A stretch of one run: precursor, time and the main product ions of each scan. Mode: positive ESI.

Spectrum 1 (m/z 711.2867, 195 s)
[
m=711.282 i=1000
m=667.518 i=789
m=445.021 i=642
m=427.010 i=465
m=327.221 i=158
m=601.437 i=154
m=651.546 i=70
m=667.422 i=66
m=342.916 i=66
m=324.907 i=49
m=341.236 i=48
m=250.991 i=35
m=309.208 i=33
m=413.319 i=32
m=383.245 i=31
m=525.375 i=30
m=360.926 i=29
m=232.982 i=26
]

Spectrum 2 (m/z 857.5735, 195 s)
[
m=857.566 i=1000
m=711.281 i=767
m=445.021 i=718
m=427.013 i=218
m=667.521 i=214
m=184.072 i=118
m=601.432 i=64
m=360.926 i=56
m=839.544 i=47
m=711.487 i=47
m=342.919 i=47
m=839.571 i=45
m=651.541 i=44
m=487.064 i=33
m=269.004 i=32
m=250.993 i=30
m=367.288 i=30
m=327.220 i=21
]

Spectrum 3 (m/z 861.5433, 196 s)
[
m=857.569 i=1000
m=861.548 i=636
m=711.281 i=265
m=445.023 i=196
m=184.072 i=129
m=667.514 i=115
m=577.280 i=109
m=839.537 i=79
m=427.010 i=54
m=711.492 i=48
m=503.238 i=40
m=843.527 i=39
m=839.574 i=37
m=857.439 i=34
m=517.254 i=26
m=821.528 i=25
m=843.572 i=23
m=803.509 i=23
]

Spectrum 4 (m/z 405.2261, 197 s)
[
m=333.279 i=1000
m=350.304 i=787
m=341.236 i=397
m=323.224 i=271
m=334.313 i=188
m=405.232 i=157
m=195.033 i=144
m=269.002 i=122
m=317.279 i=113
m=284.296 i=99
m=249.184 i=85
m=184.072 i=80
m=311.017 i=75
m=359.245 i=51
m=211.030 i=41
m=179.140 i=38
m=350.218 i=34
m=350.359 i=31
]

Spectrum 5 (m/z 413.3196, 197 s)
[
m=413.320 i=1000
m=333.281 i=524
m=341.236 i=508
m=350.304 i=478
m=336.291 i=342
m=323.225 i=324
m=334.305 i=251
m=149.075 i=250
m=311.014 i=195
m=232.982 i=186
m=293.003 i=165
m=405.225 i=142
m=317.281 i=126
m=405.339 i=122
m=195.035 i=113
m=405.292 i=104
m=184.072 i=101
m=341.262 i=92
]

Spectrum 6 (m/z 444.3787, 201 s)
[
m=444.380 i=1000
m=59.063 i=458
m=184.073 i=195
m=328.225 i=87
m=427.302 i=64
m=315.182 i=52
m=310.212 i=47
m=342.240 i=45
m=325.313 i=43
m=311.293 i=40
m=327.222 i=30
m=384.282 i=25
m=384.249 i=24
m=361.248 i=21
m=399.245 i=17
m=341.236 i=14
m=324.229 i=12
m=341.305 i=9
]

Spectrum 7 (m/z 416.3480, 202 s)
[
m=416.352 i=1000
m=398.341 i=474
m=381.299 i=370
m=316.300 i=153
m=339.286 i=95
m=184.073 i=34
m=399.341 i=21
m=380.329 i=16
m=265.254 i=14
m=356.251 i=12
m=399.308 i=10
m=328.296 i=10
m=302.277 i=9
m=356.274 i=8
m=340.301 i=7
m=353.183 i=7
m=299.226 i=6
m=276.266 i=6
]

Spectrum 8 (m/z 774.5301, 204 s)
[
m=774.528 i=1000
m=184.072 i=200
m=756.520 i=118
m=401.342 i=53
m=738.503 i=21
m=401.194 i=17
m=674.439 i=12
m=615.490 i=9
m=772.072 i=7
m=716.487 i=6
m=383.330 i=6
m=715.404 i=6
]

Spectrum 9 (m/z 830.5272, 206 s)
[
m=790.560 i=1000
m=184.072 i=470
m=812.539 i=387
m=772.551 i=297
m=618.005 i=89
m=794.528 i=69
m=689.497 i=39
m=812.035 i=36
m=671.485 i=30
m=441.985 i=28
m=827.932 i=27
m=496.338 i=17
]

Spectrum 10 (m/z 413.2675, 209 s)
[
m=413.267 i=1000
m=250.991 i=479
m=311.011 i=463
m=269.004 i=282
m=232.981 i=243
m=293.001 i=215
m=353.053 i=148
m=59.061 i=107
m=146.873 i=99
m=217.016 i=99
m=148.887 i=89
m=301.140 i=76
m=287.013 i=74
m=352.941 i=55
m=293.023 i=45
m=355.206 i=33
m=218.018 i=26
]

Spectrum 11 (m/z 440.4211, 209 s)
[
m=413.263 i=1000
m=59.062 i=484
m=269.003 i=466
m=311.014 i=449
m=413.323 i=226
m=440.416 i=208
m=250.992 i=183
m=311.043 i=121
m=292.996 i=102
m=423.380 i=86
m=184.073 i=84
m=287.018 i=62
m=395.315 i=59
m=353.064 i=56
m=423.340 i=49
m=387.364 i=47
m=353.037 i=45
m=219.018 i=44
]

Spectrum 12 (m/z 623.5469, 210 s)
[
m=623.547 i=1000
m=445.370 i=302
m=463.380 i=275
m=336.326 i=111
m=230.172 i=86
m=212.164 i=78
m=59.063 i=74
m=565.495 i=56
m=417.369 i=51
m=440.420 i=49
m=177.091 i=43
m=403.368 i=41
m=427.358 i=38
m=371.056 i=37
m=463.271 i=35
m=440.322 i=34
m=413.267 i=27
m=440.370 i=24
]

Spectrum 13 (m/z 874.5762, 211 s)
[
m=874.580 i=1000
m=788.545 i=781
m=184.072 i=141
m=856.569 i=55
m=838.555 i=25
m=770.532 i=22
m=506.364 i=21
m=816.576 i=16
m=814.523 i=9
]

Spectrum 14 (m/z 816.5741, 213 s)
[
m=816.575 i=1000
m=798.563 i=203
m=770.500 i=177
m=184.072 i=168
m=629.480 i=39
m=657.513 i=14
m=780.523 i=10
m=675.521 i=9
m=752.482 i=8
m=524.373 i=8
m=813.986 i=7
m=407.244 i=7
m=639.509 i=7
]

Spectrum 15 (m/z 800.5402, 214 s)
[
m=800.541 i=1000
m=184.073 i=123
m=782.536 i=118
m=588.058 i=34
m=411.047 i=26
m=659.492 i=26
m=412.050 i=20
m=217.018 i=18
m=782.077 i=15
m=606.077 i=11
m=764.507 i=11
m=218.023 i=10
m=798.008 i=9
m=700.454 i=8
m=742.486 i=8
m=587.057 i=7
m=641.508 i=7
m=641.484 i=6
]

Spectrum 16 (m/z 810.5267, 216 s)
[
m=616.177 i=1000
m=810.527 i=739
m=751.453 i=176
m=627.460 i=110
m=800.543 i=73
m=557.165 i=33
m=184.073 i=27
m=792.493 i=22
m=669.474 i=13
]

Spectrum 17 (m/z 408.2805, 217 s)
[
m=332.293 i=1000
m=408.280 i=761
m=366.269 i=380
m=348.257 i=235
m=312.315 i=214
m=312.364 i=123
m=346.239 i=74
m=332.332 i=66
m=364.246 i=51
m=295.287 i=49
m=315.179 i=28
m=195.122 i=21
m=170.054 i=20
m=269.007 i=19
m=293.290 i=18
m=184.072 i=17
m=214.160 i=14
m=323.013 i=14
]

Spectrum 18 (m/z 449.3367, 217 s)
[
m=408.279 i=1000
m=366.267 i=661
m=332.297 i=349
m=59.063 i=252
m=348.259 i=118
m=364.250 i=99
m=449.342 i=82
m=312.367 i=80
m=312.318 i=79
m=408.384 i=75
m=391.352 i=62
m=346.241 i=51
m=255.002 i=41
m=195.126 i=23
m=195.033 i=21
m=269.002 i=18
m=408.194 i=16
m=380.289 i=15
]

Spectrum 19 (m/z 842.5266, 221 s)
[
m=790.560 i=1000
m=184.073 i=177
m=772.552 i=135
m=824.519 i=93
m=690.470 i=24
m=650.442 i=18
]

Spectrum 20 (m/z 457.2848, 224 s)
[
m=457.288 i=1000
m=401.225 i=750
m=345.163 i=257
m=341.237 i=185
m=396.989 i=141
m=289.099 i=123
m=323.226 i=98
m=314.987 i=58
m=59.063 i=50
m=397.263 i=41
m=332.997 i=22
m=184.074 i=19
m=355.254 i=18
m=359.248 i=12
m=399.251 i=11
m=399.267 i=11
m=263.084 i=10
m=393.000 i=9
]

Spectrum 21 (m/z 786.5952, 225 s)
[
m=637.564 i=1000
m=786.602 i=280
m=184.073 i=182
m=336.327 i=59
m=401.345 i=56
m=768.521 i=51
m=244.190 i=44
m=579.511 i=37
m=226.179 i=27
m=645.474 i=26
m=637.401 i=19
m=768.473 i=13
m=637.470 i=10
]

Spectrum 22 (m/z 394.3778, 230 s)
[
m=59.063 i=1000
m=299.259 i=471
m=311.015 i=357
m=394.378 i=293
m=269.003 i=255
m=341.303 i=185
m=250.992 i=182
m=232.982 i=169
m=293.004 i=152
m=148.888 i=98
m=257.247 i=81
m=341.094 i=76
m=195.121 i=46
m=149.022 i=45
m=377.325 i=40
m=146.873 i=38
m=334.031 i=37
m=353.062 i=27
]

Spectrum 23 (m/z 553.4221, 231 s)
[
m=553.422 i=1000
m=59.063 i=209
m=269.003 i=176
m=311.013 i=173
m=394.379 i=112
m=217.017 i=71
m=250.995 i=55
m=394.339 i=42
m=299.259 i=30
m=329.020 i=24
m=353.061 i=24
m=492.962 i=22
m=293.001 i=22
m=287.015 i=21
m=377.333 i=20
m=334.031 i=19
m=493.354 i=18
m=218.020 i=18
]

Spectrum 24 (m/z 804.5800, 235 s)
[
m=770.530 i=1000
m=184.073 i=312
m=786.564 i=203
m=663.497 i=33
m=405.373 i=31
m=629.480 i=25
m=752.483 i=19
m=768.550 i=18
m=734.472 i=17
m=645.477 i=15
m=770.260 i=15
m=786.499 i=14
m=611.476 i=14
m=752.524 i=12
m=598.444 i=12
m=746.493 i=12
m=619.521 i=12
m=407.236 i=12
]

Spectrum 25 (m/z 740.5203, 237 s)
[
m=369.384 i=1000
m=740.516 i=807
m=324.326 i=715
m=184.073 i=212
m=599.455 i=45
m=722.478 i=44
m=682.398 i=21
m=599.519 i=21
m=369.323 i=20
m=359.223 i=17
m=339.313 i=15
m=327.281 i=15
m=313.269 i=15
m=618.000 i=13
m=364.261 i=12
m=323.300 i=12
]

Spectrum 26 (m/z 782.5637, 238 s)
[
m=782.557 i=1000
m=774.545 i=653
m=184.073 i=283
m=756.545 i=135
m=764.523 i=78
m=740.522 i=54
m=615.497 i=39
m=633.505 i=26
m=588.051 i=21
m=656.422 i=11
m=623.464 i=11
m=369.390 i=11
m=641.472 i=10
m=738.502 i=9
m=533.432 i=8
m=722.507 i=8
]

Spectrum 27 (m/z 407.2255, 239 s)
[
m=182.977 i=1000
m=367.325 i=463
m=347.253 i=375
m=367.353 i=289
m=265.250 i=262
m=136.972 i=256
m=184.074 i=256
m=247.244 i=253
m=164.965 i=252
m=195.033 i=204
m=309.039 i=133
m=325.276 i=100
m=367.185 i=87
m=295.091 i=78
m=295.107 i=78
m=163.154 i=77
m=149.024 i=74
m=179.078 i=67
]

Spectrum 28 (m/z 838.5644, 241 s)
[
m=838.554 i=1000
m=820.547 i=719
m=184.072 i=141
m=697.507 i=39
m=637.478 i=28
m=779.480 i=28
m=679.487 i=28
m=761.472 i=24
m=802.504 i=23
m=655.495 i=20
m=497.392 i=18
m=661.482 i=13
m=802.548 i=10
m=439.346 i=9
m=497.417 i=8
m=463.315 i=8
m=341.306 i=8
m=835.883 i=8
]

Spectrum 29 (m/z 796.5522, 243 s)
[
m=796.550 i=1000
m=756.528 i=169
m=184.073 i=132
m=778.528 i=34
m=737.474 i=16
m=613.482 i=12
m=637.483 i=10
m=794.028 i=9
m=655.494 i=8
]

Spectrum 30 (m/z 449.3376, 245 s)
[
m=59.063 i=1000
m=413.267 i=663
m=415.354 i=568
m=391.286 i=206
m=449.332 i=195
m=415.277 i=128
m=415.207 i=112
m=324.325 i=81
m=415.399 i=80
m=279.165 i=67
m=311.022 i=66
m=301.144 i=61
m=149.022 i=61
m=269.000 i=52
m=274.976 i=33
m=415.061 i=32
m=413.307 i=32
m=398.323 i=31
]

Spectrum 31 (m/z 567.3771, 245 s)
[
m=567.383 i=1000
m=415.335 i=615
m=527.390 i=337
m=545.403 i=176
m=509.301 i=159
m=338.306 i=134
m=413.271 i=99
m=372.061 i=56
m=373.056 i=52
m=449.332 i=51
m=371.054 i=49
m=413.257 i=39
m=370.358 i=36
m=195.035 i=33
m=545.320 i=32
m=545.455 i=29
m=261.122 i=27
m=415.212 i=27
]

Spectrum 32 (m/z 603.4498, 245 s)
[
m=567.380 i=1000
m=603.453 i=775
m=415.336 i=484
m=527.392 i=190
m=545.396 i=144
m=509.298 i=142
m=59.063 i=117
m=338.306 i=78
m=413.263 i=72
m=373.059 i=70
m=372.058 i=55
m=449.330 i=46
m=370.354 i=43
m=567.519 i=36
m=391.291 i=36
m=195.034 i=36
m=567.449 i=34
m=545.345 i=26
]

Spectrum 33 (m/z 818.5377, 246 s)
[
m=184.073 i=1000
m=786.529 i=889
m=800.582 i=824
m=786.597 i=677
m=603.451 i=262
m=567.382 i=185
m=645.489 i=156
m=635.465 i=126
m=759.456 i=112
m=415.334 i=76
m=768.546 i=67
m=527.392 i=60
m=545.404 i=53
m=815.987 i=36
m=768.514 i=33
m=786.434 i=31
m=641.499 i=30
m=627.496 i=26
]

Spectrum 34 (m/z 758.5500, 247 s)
[
m=758.560 i=1000
m=184.072 i=222
m=740.525 i=173
m=599.502 i=7
m=185.075 i=6
m=599.466 i=6
m=351.253 i=5
]

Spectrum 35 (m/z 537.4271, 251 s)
[
m=537.428 i=1000
m=479.376 i=637
m=59.063 i=236
m=419.353 i=231
m=461.364 i=149
m=479.311 i=48
m=239.002 i=47
m=293.215 i=46
m=195.036 i=44
m=307.223 i=44
m=314.992 i=39
m=479.422 i=38
m=479.279 i=37
m=478.996 i=36
m=476.986 i=35
m=321.243 i=35
m=479.208 i=33
m=479.453 i=30
]

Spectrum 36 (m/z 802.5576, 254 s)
[
m=802.560 i=1000
m=796.547 i=414
m=184.073 i=136
m=784.552 i=55
m=661.484 i=29
m=617.514 i=26
m=778.526 i=13
m=759.464 i=6
]

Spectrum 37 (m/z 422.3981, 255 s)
[
m=405.378 i=1000
m=422.403 i=957
m=405.353 i=108
m=404.382 i=108
m=380.188 i=105
m=59.064 i=62
m=339.178 i=49
m=71.086 i=45
m=184.069 i=36
m=155.078 i=33
]

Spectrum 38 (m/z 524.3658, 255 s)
[
m=524.365 i=1000
m=422.406 i=956
m=184.073 i=481
m=422.316 i=190
m=422.237 i=158
m=422.343 i=127
m=320.016 i=110
m=405.357 i=93
m=387.365 i=91
m=325.234 i=83
m=405.386 i=62
m=59.067 i=36
m=377.359 i=30
m=151.096 i=19
m=147.117 i=19
]

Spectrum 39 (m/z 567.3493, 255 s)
[
m=524.378 i=1000
m=509.302 i=512
m=373.063 i=255
m=184.072 i=253
m=507.429 i=169
m=195.033 i=167
m=372.059 i=166
m=422.403 i=154
m=422.386 i=117
m=506.362 i=94
m=524.282 i=76
m=524.323 i=76
m=405.377 i=73
m=422.346 i=69
m=59.061 i=66
m=524.445 i=57
m=524.477 i=57
m=509.143 i=56
]

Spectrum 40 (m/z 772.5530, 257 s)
[
m=772.549 i=1000
m=184.073 i=177
m=606.449 i=124
m=580.433 i=66
m=631.492 i=35
m=754.519 i=29
m=613.485 i=18
m=588.441 i=11
m=770.109 i=10
m=562.419 i=6
]

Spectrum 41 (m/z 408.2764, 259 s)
[
m=408.280 i=1000
m=336.327 i=721
m=319.301 i=467
m=149.022 i=159
m=301.288 i=151
m=367.316 i=111
m=195.121 i=106
m=214.154 i=92
m=372.298 i=90
m=391.338 i=77
m=391.291 i=73
m=391.358 i=64
m=195.035 i=54
m=366.201 i=43
m=184.072 i=42
m=390.400 i=38
m=325.149 i=23
m=325.186 i=23
]

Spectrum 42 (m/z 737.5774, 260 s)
[
m=737.575 i=1000
m=459.277 i=709
m=377.273 i=695
m=395.285 i=144
m=457.827 i=41
m=418.304 i=37
m=459.377 i=25
m=59.063 i=21
m=437.332 i=21
m=459.194 i=19
m=613.481 i=16
m=459.396 i=15
m=417.259 i=15
m=517.314 i=13
m=350.305 i=12
m=184.073 i=12
m=418.280 i=10
m=417.282 i=10
]

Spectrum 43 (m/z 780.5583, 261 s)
[
m=780.550 i=1000
m=756.555 i=667
m=774.564 i=381
m=184.073 i=240
m=762.509 i=40
m=441.985 i=32
m=639.495 i=23
m=721.464 i=21
m=399.254 i=20
m=597.498 i=14
m=615.497 i=11
m=417.264 i=11
m=540.270 i=11
m=778.084 i=10
m=621.487 i=9
m=364.260 i=8
]

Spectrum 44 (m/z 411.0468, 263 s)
[
m=217.017 i=1000
m=312.326 i=380
m=377.273 i=231
m=411.045 i=142
m=395.283 i=52
m=274.975 i=18
]

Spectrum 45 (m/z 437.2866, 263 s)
[
m=217.017 i=1000
m=377.273 i=347
m=312.327 i=252
m=411.047 i=143
m=395.286 i=71
m=59.063 i=19
m=411.264 i=16
m=351.059 i=12
m=148.903 i=12
m=393.037 i=10
m=269.002 i=10
]

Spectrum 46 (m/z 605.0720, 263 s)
[
m=217.017 i=1000
m=411.045 i=594
m=377.272 i=492
m=378.277 i=247
m=479.378 i=166
m=312.324 i=92
m=479.466 i=84
m=395.287 i=84
m=587.053 i=62
m=479.325 i=52
m=437.285 i=50
m=437.328 i=42
m=479.344 i=28
m=479.433 i=28
m=429.047 i=26
m=438.336 i=24
m=377.217 i=22
m=336.183 i=21
]

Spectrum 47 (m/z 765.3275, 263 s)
[
m=217.017 i=1000
m=765.329 i=956
m=411.048 i=636
m=427.012 i=448
m=377.274 i=356
m=445.024 i=335
m=605.058 i=261
m=587.050 i=252
m=312.321 i=153
m=479.370 i=124
m=378.278 i=121
m=571.307 i=99
m=479.400 i=91
m=429.047 i=91
m=395.281 i=78
m=461.417 i=70
m=324.901 i=68
m=479.452 i=59
]

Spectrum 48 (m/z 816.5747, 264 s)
[
m=816.575 i=1000
m=616.178 i=257
m=810.205 i=213
m=184.072 i=115
m=794.530 i=80
m=810.520 i=80
m=798.557 i=20
m=611.468 i=19
m=735.455 i=19
m=765.332 i=14
m=751.451 i=13
m=557.166 i=12
m=813.994 i=9
m=627.462 i=8
m=810.584 i=8
m=810.618 i=7
m=758.538 i=7
m=675.519 i=7
]

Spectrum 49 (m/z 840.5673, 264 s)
[
m=840.574 i=1000
m=822.561 i=478
m=804.557 i=160
m=781.496 i=134
m=820.565 i=106
m=657.507 i=89
m=184.073 i=76
m=816.571 i=33
m=681.511 i=15
m=699.521 i=13
m=782.540 i=9
m=764.525 i=9
m=663.494 i=8
m=810.225 i=8
]

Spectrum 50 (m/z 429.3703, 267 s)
[
m=429.374 i=1000
m=371.054 i=392
m=195.035 i=189
m=329.009 i=63
m=411.364 i=61
m=165.091 i=37
m=352.188 i=32
m=351.186 i=30
m=310.997 i=26
m=235.068 i=23
m=369.195 i=22
m=184.072 i=18
m=353.045 i=17
m=393.354 i=15
m=268.950 i=15
m=175.110 i=14
m=59.063 i=14
m=269.107 i=11
]

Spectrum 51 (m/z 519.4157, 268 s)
[
m=436.309 i=1000
m=394.300 i=608
m=376.288 i=249
m=360.322 i=129
m=392.284 i=79
m=361.327 i=72
m=374.274 i=44
m=182.154 i=28
m=496.366 i=25
m=180.978 i=18
m=390.273 i=17
m=199.179 i=16
m=519.416 i=13
m=198.987 i=11
m=494.365 i=10
]

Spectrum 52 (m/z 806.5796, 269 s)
[
m=338.342 i=1000
m=321.316 i=363
m=303.304 i=264
m=184.072 i=61
m=665.514 i=44
m=149.133 i=27
m=268.263 i=27
m=254.246 i=26
m=788.528 i=25
m=163.147 i=25
m=282.278 i=24
m=135.115 i=22
m=198.185 i=21
m=240.233 i=19
m=247.241 i=19
m=177.164 i=19
m=233.226 i=18
m=226.217 i=18
]

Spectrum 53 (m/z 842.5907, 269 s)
[
m=842.591 i=1000
m=806.556 i=297
m=824.577 i=182
m=184.072 i=168
m=338.341 i=60
m=665.513 i=38
m=321.316 i=22
m=788.524 i=19
m=303.302 i=12
m=783.494 i=7
m=621.488 i=7
m=657.509 i=6
m=824.509 i=6
m=701.534 i=5
m=659.513 i=5
]

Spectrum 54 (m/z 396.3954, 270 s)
[
m=59.063 i=1000
m=344.351 i=511
m=385.273 i=256
m=385.350 i=112
m=303.306 i=111
m=367.335 i=83
m=396.399 i=74
m=338.341 i=38
m=149.023 i=19
m=201.163 i=12
m=303.246 i=12
m=177.127 i=11
]

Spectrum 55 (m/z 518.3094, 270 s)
[
m=344.352 i=1000
m=360.324 i=366
m=385.272 i=355
m=518.312 i=350
m=396.395 i=266
m=385.344 i=208
m=180.978 i=196
m=338.349 i=135
m=367.334 i=74
m=385.248 i=62
m=303.301 i=61
m=213.165 i=61
m=198.996 i=41
m=149.027 i=40
m=396.240 i=32
m=303.319 i=28
m=321.322 i=26
m=173.134 i=19
]

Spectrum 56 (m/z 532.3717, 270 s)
[
m=195.035 i=1000
m=344.351 i=183
m=518.314 i=146
m=360.324 i=143
m=385.273 i=76
m=396.394 i=58
m=458.295 i=22
m=180.978 i=21
m=303.305 i=20
m=116.967 i=20
m=385.345 i=19
m=338.343 i=17
m=385.369 i=17
m=367.333 i=14
m=518.368 i=12
m=337.188 i=12
m=367.343 i=10
]

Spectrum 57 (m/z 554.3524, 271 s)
[
m=195.036 i=1000
m=217.017 i=619
m=344.351 i=169
m=360.326 i=159
m=518.312 i=129
m=554.354 i=111
m=385.275 i=92
m=396.394 i=77
m=532.375 i=49
m=385.350 i=36
m=303.301 i=33
m=371.105 i=30
m=367.339 i=28
m=338.332 i=23
m=198.989 i=19
m=518.434 i=17
m=518.341 i=16
m=385.238 i=14
]

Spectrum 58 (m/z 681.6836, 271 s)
[
m=344.351 i=1000
m=217.017 i=640
m=195.036 i=363
m=681.683 i=159
m=360.327 i=152
m=554.356 i=98
m=518.323 i=72
m=343.342 i=40
m=532.353 i=34
m=518.308 i=30
m=303.309 i=24
m=396.397 i=23
m=385.270 i=23
m=554.326 i=23
m=586.188 i=19
m=385.345 i=19
m=371.114 i=19
m=367.334 i=17
]

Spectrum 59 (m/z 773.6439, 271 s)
[
m=436.311 i=1000
m=773.643 i=454
m=184.073 i=386
m=376.289 i=69
m=360.325 i=43
m=185.076 i=35
m=394.301 i=30
]

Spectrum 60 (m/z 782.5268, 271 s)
[
m=773.554 i=1000
m=436.311 i=646
m=772.547 i=423
m=773.647 i=293
m=184.073 i=236
m=394.300 i=81
m=376.289 i=55
m=782.520 i=54
m=185.076 i=26
m=764.525 i=15
m=773.432 i=13
m=641.506 i=12
]

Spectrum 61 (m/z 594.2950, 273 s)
[
m=594.295 i=1000
m=274.975 i=577
m=256.963 i=572
m=184.072 i=282
m=292.985 i=143
m=552.296 i=139
m=268.263 i=113
m=195.032 i=101
m=210.158 i=57
m=534.272 i=54
m=534.291 i=54
m=268.153 i=53
m=233.228 i=50
m=268.236 i=38
m=209.167 i=34
m=576.426 i=34
m=185.160 i=32
m=152.108 i=29
]

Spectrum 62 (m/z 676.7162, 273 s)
[
m=338.342 i=1000
m=339.346 i=964
m=321.315 i=111
m=322.319 i=104
m=303.304 i=52
m=304.308 i=47
m=616.175 i=21
m=673.529 i=19
m=594.299 i=12
]

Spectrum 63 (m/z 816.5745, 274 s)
[
m=816.577 i=1000
m=796.552 i=183
m=184.073 i=118
m=798.560 i=19
m=780.542 i=8
m=813.995 i=8
m=737.473 i=5
]

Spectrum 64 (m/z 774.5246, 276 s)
[
m=756.541 i=1000
m=633.508 i=498
m=184.073 i=368
m=293.211 i=44
m=185.076 i=44
m=615.497 i=41
m=772.100 i=22
m=186.077 i=16
m=495.407 i=15
]

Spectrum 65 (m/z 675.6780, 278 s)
[
m=338.342 i=1000
m=239.139 i=326
m=675.681 i=216
m=617.181 i=166
m=321.320 i=97
m=197.091 i=66
m=239.037 i=54
m=238.998 i=43
m=197.040 i=37
m=616.200 i=37
m=197.103 i=34
m=170.074 i=34
m=240.233 i=33
m=163.073 i=32
m=303.310 i=32
m=205.197 i=30
m=155.045 i=24
m=279.257 i=23
]

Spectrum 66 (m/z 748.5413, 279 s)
[
m=748.549 i=1000
m=338.343 i=828
m=184.072 i=354
m=675.681 i=225
m=321.317 i=111
m=617.177 i=107
m=239.140 i=98
m=615.199 i=59
m=303.303 i=54
m=239.000 i=49
m=675.505 i=44
m=675.469 i=34
m=675.368 i=27
m=675.421 i=27
m=185.077 i=26
m=429.040 i=25
m=186.073 i=23
m=411.043 i=23
]

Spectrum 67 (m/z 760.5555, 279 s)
[
m=748.547 i=1000
m=184.073 i=629
m=338.343 i=209
m=675.679 i=125
m=742.524 i=80
m=607.488 i=45
m=617.182 i=44
m=321.319 i=43
m=730.528 i=41
m=742.486 i=32
m=239.139 i=32
m=675.320 i=31
m=675.514 i=25
m=748.643 i=23
m=186.078 i=23
m=675.487 i=22
m=730.499 i=20
m=748.705 i=18
]

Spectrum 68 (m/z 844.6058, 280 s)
[
m=844.594 i=1000
m=820.544 i=795
m=794.534 i=297
m=184.073 i=140
m=785.479 i=111
m=637.481 i=102
m=761.476 i=96
m=826.590 i=90
m=661.480 i=84
m=735.455 i=80
m=756.553 i=58
m=611.465 i=46
m=185.076 i=14
m=650.138 i=13
m=337.269 i=13
m=768.547 i=12
m=760.585 i=12
m=817.965 i=11
]

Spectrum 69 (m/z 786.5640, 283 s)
[
m=786.572 i=1000
m=184.072 i=182
m=768.552 i=166
m=768.496 i=33
m=725.456 i=13
m=645.500 i=10
m=627.482 i=7
m=185.074 i=6
m=645.477 i=6
]

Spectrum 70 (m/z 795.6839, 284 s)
[
m=795.693 i=1000
m=786.578 i=402
m=736.461 i=168
m=612.469 i=106
m=768.555 i=74
m=737.639 i=51
m=184.072 i=48
m=339.289 i=24
m=336.325 i=21
m=59.063 i=20
m=337.272 i=19
m=735.463 i=15
m=611.465 i=15
m=777.508 i=13
m=768.494 i=12
m=359.258 i=12
m=361.276 i=12
m=352.321 i=11
]

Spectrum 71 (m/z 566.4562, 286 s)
[
m=372.057 i=1000
m=566.456 i=929
m=419.316 i=729
m=371.056 i=540
m=149.022 i=522
m=195.033 i=299
m=327.295 i=258
m=369.342 i=208
m=196.038 i=201
m=293.171 i=180
m=329.007 i=166
m=275.165 i=165
m=184.072 i=116
m=330.008 i=80
m=314.986 i=64
m=268.947 i=64
m=334.179 i=58
m=310.996 i=54
]

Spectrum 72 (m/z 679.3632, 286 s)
[
m=679.362 i=1000
m=621.305 i=748
m=621.042 i=521
m=445.025 i=399
m=566.455 i=377
m=509.186 i=297
m=603.032 i=253
m=372.059 i=222
m=565.248 i=214
m=453.119 i=150
m=371.055 i=137
m=427.009 i=122
m=59.061 i=119
m=360.922 i=100
m=621.349 i=93
m=621.485 i=93
m=330.008 i=86
m=279.115 i=77
]

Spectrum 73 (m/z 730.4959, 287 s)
[
m=730.506 i=1000
m=679.363 i=635
m=589.479 i=543
m=621.310 i=271
m=621.041 i=151
m=445.021 i=137
m=566.451 i=97
m=509.185 i=78
m=427.016 i=70
m=372.056 i=63
m=679.445 i=60
m=603.030 i=57
m=277.214 i=49
m=679.473 i=49
m=184.074 i=46
m=371.054 i=45
m=566.429 i=45
m=679.540 i=42
]

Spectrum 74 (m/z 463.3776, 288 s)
[
m=463.373 i=1000
m=385.345 i=339
m=445.365 i=265
m=445.404 i=185
m=179.069 i=185
m=403.359 i=164
m=167.070 i=146
m=195.038 i=114
m=59.065 i=94
m=269.146 i=82
m=445.312 i=79
m=137.061 i=77
m=377.076 i=73
m=337.350 i=69
m=177.094 i=67
m=165.089 i=48
m=184.070 i=47
m=399.364 i=25
]

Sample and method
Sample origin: Rattus norvegicus
Preparation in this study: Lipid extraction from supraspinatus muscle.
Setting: left shoulder
Material: supraspinatus muscle
Time: 30 days after surgery
Health: rotator cuff tear
Dataset: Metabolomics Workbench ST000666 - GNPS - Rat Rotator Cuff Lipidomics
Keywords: Metabolomics Workbench, ST000666, MS analysis
